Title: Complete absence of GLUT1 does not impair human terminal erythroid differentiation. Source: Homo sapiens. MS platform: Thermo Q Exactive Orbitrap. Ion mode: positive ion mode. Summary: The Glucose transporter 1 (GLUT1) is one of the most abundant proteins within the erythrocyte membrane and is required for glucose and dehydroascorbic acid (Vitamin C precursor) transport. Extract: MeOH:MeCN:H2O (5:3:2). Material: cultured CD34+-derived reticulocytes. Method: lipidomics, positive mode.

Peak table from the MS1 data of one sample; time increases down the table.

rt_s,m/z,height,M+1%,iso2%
206,180.045,3.6e4,-,-
206,441.189,3.1e4,-,-
206,1117.245,2.6e4,-,-
207,489.225,1.3e5,37,-
207,423.214,8.8e4,30,-
207,471.214,4.4e4,-,-
207,236.073,3.1e4,-,-
207,128.107,2.7e4,-,-
207,416.156,2.2e4,-,-
207,199.181,2.2e4,-,-
209,738.592,2.4e4,-,-
210,237.221,2.0e4,-,-
211,204.995,3.4e4,-,-
213,400.181,1.2e5,-,-
213,660.614,7.3e4,61,-
213,531.272,2.9e4,-,-
213,464.373,2.6e4,-,-
213,225.185,2.5e4,-,-
213,327.272,2.3e4,-,-
213,155.070,2.0e4,-,-
214,415.152,1.0e5,-,-
214,727.681,6.5e4,-,-
214,674.630,5.5e4,-,-
214,257.211,2.7e4,-,-
214,499.246,2.3e4,-,-
214,180.138,2.2e4,-,-
215,483.272,1.0e5,-,-
215,559.493,5.0e4,-,-
215,218.010,4.8e4,-,-
215,184.133,2.3e4,-,-
215,283.227,2.2e4,-,-
216,457.199,4.9e4,-,-
216,363.157,4.4e4,-,-
216,433.299,2.5e4,-,-
216,213.185,2.4e4,-,-
216,699.649,2.2e4,-,-
218,728.684,3.6e4,-,-
218,237.041,3.5e4,-,-
218,453.225,3.5e4,-,-
218,675.632,3.0e4,-,-
219,769.673,8.0e4,61,-
219,309.227,2.4e4,-,-
219,151.097,2.2e4,-,-
220,391.305,3.1e4,-,-
220,809.589,3.0e4,-,-
220,285.206,2.6e4,-,-
220,439.188,2.2e4,-,-
222,735.573,2.3e4,-,-
222,312.326,2.3e4,-,-
223,307.190,3.1e4,-,-
223,165.127,2.9e4,-,-
226,196.133,5.6e4,-,-
226,159.117,3.3e4,-,-
226,570.456,2.9e4,-,-
226,195.186,2.4e4,-,-
227,492.405,9.9e4,-,-
227,192.074,5.0e4,-,-
227,227.083,3.8e4,-,-
227,222.149,3.2e4,-,-
227,242.139,3.2e4,-,-
227,260.149,2.9e4,-,-
227,272.149,2.7e4,-,-
227,424.363,2.6e4,-,-
228,339.345,8.9e4,-,-
228,195.138,6.7e4,-,-
228,215.128,5.7e4,-,-
228,165.091,5.2e4,-,-
228,220.170,4.4e4,-,-
228,225.148,4.3e4,-,-
228,468.265,3.7e4,-,-
228,505.198,3.5e4,-,-
228,235.133,3.1e4,-,-
228,372.320,3.0e4,-,-
228,309.170,2.7e4,-,-
228,173.117,2.5e4,-,-
228,629.195,2.3e4,-,-
228,308.186,2.3e4,-,-
228,164.107,2.2e4,-,-
230,173.096,1.0e5,-,-
230,299.164,9.2e4,-,-
230,139.075,7.7e4,-,-
230,210.084,5.9e4,-,-
230,318.191,5.4e4,-,-
230,177.127,4.4e4,-,-
230,276.144,3.6e4,-,-
230,218.943,3.0e4,-,-
230,277.180,2.7e4,-,-
230,528.322,2.7e4,-,-
230,357.191,2.6e4,-,-
230,194.154,2.6e4,-,-
230,216.123,2.5e4,-,-
230,293.211,2.4e4,-,-
230,329.005,2.3e4,-,-
230,395.389,2.2e4,-,-
230,212.164,2.2e4,-,-
231,300.946,7.1e4,-,-
231,175.112,4.6e4,-,-
231,199.169,4.2e4,-,-
231,136.940,3.9e4,-,-
231,171.065,3.5e4,-,-
